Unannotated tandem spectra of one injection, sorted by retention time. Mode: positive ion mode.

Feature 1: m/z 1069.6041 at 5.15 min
183.1485:63 211.1435:50 226.1177:100 323.1722:29 327.1678:30 354.1767:28 436.2557:38 511.2881:24 624.3677:26 640.3770:25

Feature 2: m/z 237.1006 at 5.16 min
135.0840:5 148.0730:5 160.9913:5 161.9593:5 167.0254:6 177.0527:7 183.0695:13 201.0804:7 219.0929:24 237.0999:100

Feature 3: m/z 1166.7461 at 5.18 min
183.1487:33 211.1427:33 226.1171:100 323.1717:21 339.1997:19 436.2556:32 511.2845:25 598.2995:33 624.3758:28 1143.6416:20

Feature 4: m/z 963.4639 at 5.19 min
183.1492:48 211.1439:58 226.1170:100 227.1209:19 323.1698:30 436.2613:17 507.2277:20 511.2850:20 624.3672:18 697.3633:22

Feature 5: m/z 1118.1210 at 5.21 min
169.0973:31 183.1468:33 211.1437:31 226.1181:100 268.1265:30 268.1619:19 410.2398:24 453.2436:30 624.3641:24 1059.6118:19

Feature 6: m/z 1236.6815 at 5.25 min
211.1435:27 226.1189:100 268.1269:29 286.1415:27 323.1730:31 324.1635:24 341.1806:61 342.1857:23 905.4755:25 1060.6173:35

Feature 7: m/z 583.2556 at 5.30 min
237.1056:6 238.1136:5 271.1065:7 297.1249:100 298.1241:19 376.8258:5 450.1956:5 493.2202:5 565.2378:5 583.2571:99

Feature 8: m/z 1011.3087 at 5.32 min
169.0967:21 183.1496:31 198.1245:28 211.1442:52 226.1176:100 245.1304:24 268.1675:21 323.1722:38 367.2335:26 436.2509:25

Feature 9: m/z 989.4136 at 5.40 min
110.0697:24 183.1477:44 198.1239:30 211.1426:50 226.1176:100 309.1500:25 339.2006:26 436.2590:37 624.3685:30 640.8835:25

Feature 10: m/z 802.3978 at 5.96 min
152.0705:23 188.0902:9 337.2739:100 338.2722:12 538.2883:23 556.3012:77 557.3089:25 586.3151:9 587.3212:10 604.3235:9

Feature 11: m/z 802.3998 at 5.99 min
122.0599:12 152.0695:11 220.0369:20 294.0737:14 337.2726:100 338.2767:24 538.2921:20 556.3015:73 557.3007:23 558.3077:10

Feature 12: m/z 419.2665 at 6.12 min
211.1007:12 229.1110:18 247.1226:57 248.1237:7 265.1331:100 266.1348:14 283.1432:5 284.1442:4 401.2610:3 419.2699:5

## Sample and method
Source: Homo sapiens
MS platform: maXis
This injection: material: breast milk; clinical group: healthy; method: positive ESI, C18 RP-UPLC, maXis Impact, 5 uL injection; extract: methanol-water (4:1)
MassIVE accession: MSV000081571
